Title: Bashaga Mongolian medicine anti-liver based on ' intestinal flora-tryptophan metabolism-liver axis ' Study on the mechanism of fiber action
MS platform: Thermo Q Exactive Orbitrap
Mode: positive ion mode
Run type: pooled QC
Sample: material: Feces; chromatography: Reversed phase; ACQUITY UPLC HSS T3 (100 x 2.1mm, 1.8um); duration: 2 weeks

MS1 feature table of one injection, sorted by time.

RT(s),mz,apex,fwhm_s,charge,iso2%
4,142.962,2.4e6,13,-,-
4,176.960,8.9e5,56,-,-
4,131.930,8.8e5,56,-,-
4,241.884,8.4e5,8,-,-
4,253.881,6.8e5,11,-,-
4,154.967,6.5e5,58,-,-
4,281.876,6.0e5,11,-,-
4,199.976,5.5e5,56,-,-
4,172.957,5.5e5,39,-,-
28,143.997,2.3e5,22,-,-
43,154.990,1.3e6,22,1,-
43,141.953,1.9e5,39,-,-
48,111.969,7.9e5,9,-,-
50,141.953,2.4e5,9,-,-
52,155.975,1.0e6,58,-,-
52,139.982,4.8e5,39,-,-
52,178.991,4.7e5,56,-,-
52,143.997,2.5e5,17,-,-
54,111.969,7.8e5,11,-,-
54,137.964,3.9e5,37,-,-
58,112.113,1.1e6,10,-,-
58,227.944,2.6e5,15,-,-
60,382.928,2.0e6,6,-,-
60,214.918,1.8e6,8,-,-
60,110.005,1.7e6,8,-,-
60,129.139,1.7e6,17,-,-
60,191.990,1.5e6,8,-,-
60,192.987,1.4e6,8,-,-
60,258.990,1.4e6,10,-,-
60,235.974,1.4e6,13,1,-
60,312.920,1.3e6,6,-,-
60,162.994,1.3e6,13,-,-
60,383.929,1.2e6,6,-,-
60,248.901,1.1e6,13,-,-
60,130.159,1.1e6,6,-,-
60,262.007,9.7e5,6,-,-
60,244.947,9.7e5,10,-,-
60,217.005,9.6e5,8,-,-
60,249.926,6.8e5,10,-,-
60,170.041,6.8e5,6,-,-
60,230.928,6.4e5,8,-,-
60,309.974,6.3e5,6,-,-
60,220.944,6.0e5,8,-,-
60,114.040,5.9e5,6,-,-
60,204.928,5.9e5,10,-,-
60,165.051,5.7e5,6,-,-
60,317.901,4.9e5,10,-,-
60,214.913,4.1e5,10,-,-
60,300.898,4.1e5,13,-,-
60,119.019,3.2e5,8,-,-
60,223.929,3.1e5,15,-,-
60,432.891,2.9e5,8,-,-
60,188.956,2.8e5,8,-,-
60,162.008,2.8e5,15,-,-
60,327.985,2.7e5,8,-,-
60,638.812,2.5e5,10,-,-
60,249.936,1.7e5,13,-,-
62,372.944,2.3e6,8,-,-
62,302.936,2.3e6,8,1,36
62,114.988,2.2e6,8,1,-
62,142.035,2.2e6,8,-,-
62,236.959,2.2e6,8,-,-
62,468.914,2.1e6,8,-,-
62,235.962,2.0e6,8,-,-
62,270.945,1.9e6,8,-,-
62,245.995,1.9e6,8,-,-
62,240.953,1.9e6,8,-,-
62,260.010,1.7e6,8,-,-
62,284.926,1.7e6,8,-,-
62,263.010,1.7e6,8,-,-
62,258.964,1.6e6,10,-,-
62,470.912,1.5e6,8,-,-
62,348.942,1.5e6,8,-,-
62,398.906,1.5e6,8,-,-
62,374.941,1.5e6,8,-,-
62,269.949,1.5e6,8,-,-
62,469.915,1.4e6,8,-,-
62,174.025,1.4e6,8,-,-
62,440.919,1.4e6,8,-,-
62,373.945,1.3e6,8,-,-
62,214.005,1.3e6,8,-,-
62,221.931,1.3e6,13,-,-
62,232.928,1.2e6,8,-,-
62,246.979,1.2e6,8,-,-
62,242.951,1.1e6,8,-,-
62,120.981,1.1e6,8,-,-
62,167.013,1.1e6,8,-,-
62,171.044,1.1e6,8,-,-
62,583.895,9.5e5,8,-,-
62,441.920,9.3e5,6,-,-
62,471.913,8.9e5,8,-,-
62,204.968,8.9e5,8,-,-
62,332.964,8.3e5,8,-,-
62,512.887,8.3e5,6,-,-
62,156.051,7.9e5,8,-,-
62,272.942,7.7e5,10,-,-
62,260.961,7.0e5,6,-,-
62,119.031,6.9e5,8,-,-
62,384.926,6.9e5,8,-,-
62,124.025,6.7e5,8,-,-
62,158.012,6.6e5,8,-,-
62,129.979,5.8e5,10,-,-
62,346.909,5.8e5,8,-,-
62,108.962,5.3e5,8,-,-
62,125.012,4.9e5,10,-,-
62,251.952,4.4e5,10,-,-
62,266.911,2.1e5,13,-,-
64,126.103,1.5e6,6,-,-
64,318.909,8.6e5,13,-,-
64,160.046,6.9e5,13,-,-
64,147.149,6.7e5,6,-,-
64,230.890,6.6e5,13,-,-
64,272.903,4.5e5,8,-,-
64,290.914,4.0e5,15,-,-
64,109.077,3.7e5,8,-,-
64,271.916,2.0e5,10,-,-
67,215.088,1.6e6,6,-,-
67,205.191,1.5e6,6,-,-
67,131.129,1.5e6,8,-,-
67,129.102,5.5e5,11,-,-
67,204.135,2.7e5,11,-,-
69,168.077,1.8e6,11,-,-
69,239.150,1.6e6,11,-,-
69,317.115,1.1e6,8,-,-
69,227.116,8.4e5,6,-,-
69,174.160,4.8e5,11,-,-
69,301.141,3.3e5,11,-,-
71,182.093,1.6e6,13,-,-
71,309.166,1.4e6,13,-,-
71,156.150,9.0e5,11,-,-
71,110.072,6.2e5,13,-,-
71,272.197,6.1e5,12,-,-
71,167.118,4.5e5,8,-,-
71,276.156,2.2e5,8,-,-
73,106.050,1.9e6,8,-,-
73,392.167,8.6e5,10,-,-
73,194.139,6.2e5,12,-,-
73,284.137,6.2e5,8,-,-
73,225.099,2.7e5,12,-,-
73,135.946,2.4e5,11,-,-
75,262.050,1.5e6,10,-,-
75,291.155,1.3e6,15,-,-
75,134.045,9.6e5,10,-,-
77,132.066,2.4e6,12,-,-
77,192.056,2.2e6,8,-,-
77,134.118,2.1e6,10,-,-
77,167.074,2.0e6,8,-,-
77,193.119,2.0e6,8,-,-
77,249.127,1.9e6,8,-,-
77,272.964,1.8e6,8,-,-
77,192.123,1.6e6,10,-,-
77,273.145,1.5e6,12,-,-
77,303.155,1.5e6,10,1,-
77,305.125,1.5e6,10,-,-
77,333.166,1.4e6,10,-,-
77,239.139,1.4e6,10,-,-
77,194.103,1.4e6,10,-,-
77,304.151,1.3e6,15,-,-
77,382.043,1.3e6,10,-,-
77,143.019,1.2e6,8,-,-
77,247.166,1.0e6,10,-,-
77,321.130,1.0e6,10,-,-
77,255.145,9.9e5,8,-,-
77,214.119,9.6e5,8,-,-
77,302.135,9.3e5,10,-,-
77,265.023,9.3e5,8,-,-
77,229.155,9.3e5,12,-,-
77,131.930,8.6e5,8,-,-
77,272.124,8.5e5,10,-,-
77,149.941,8.3e5,8,-,-
77,246.157,8.2e5,6,-,-
77,286.176,8.0e5,6,-,-
77,230.187,7.9e5,8,-,-
77,217.155,7.7e5,8,-,-
77,234.109,7.7e5,12,-,-
77,262.140,7.3e5,12,-,-
77,289.187,7.1e5,8,-,-
77,261.145,7.1e5,10,-,-
77,349.161,6.7e5,8,-,-
77,293.171,6.7e5,13,-,-
77,216.064,6.6e5,8,-,-
77,276.167,6.4e5,8,-,-
77,229.119,6.1e5,25,-,-
77,210.088,6.0e5,10,-,-
77,244.129,5.1e5,12,-,-
77,280.130,4.9e5,8,-,-
77,275.124,4.9e5,12,-,-
77,158.093,4.8e5,27,-,-
77,210.043,4.7e5,8,-,-
77,218.150,4.7e5,15,-,-
77,263.160,4.5e5,12,-,-
77,199.108,4.4e5,16,-,-
77,239.114,4.4e5,8,-,-
77,240.098,3.8e5,10,-,-
77,232.141,3.8e5,10,-,-
77,269.125,3.8e5,8,-,-
77,315.155,3.7e5,8,-,-
77,288.119,3.2e5,15,-,-
79,113.071,2.4e6,8,-,-
79,298.062,2.4e6,8,-,-
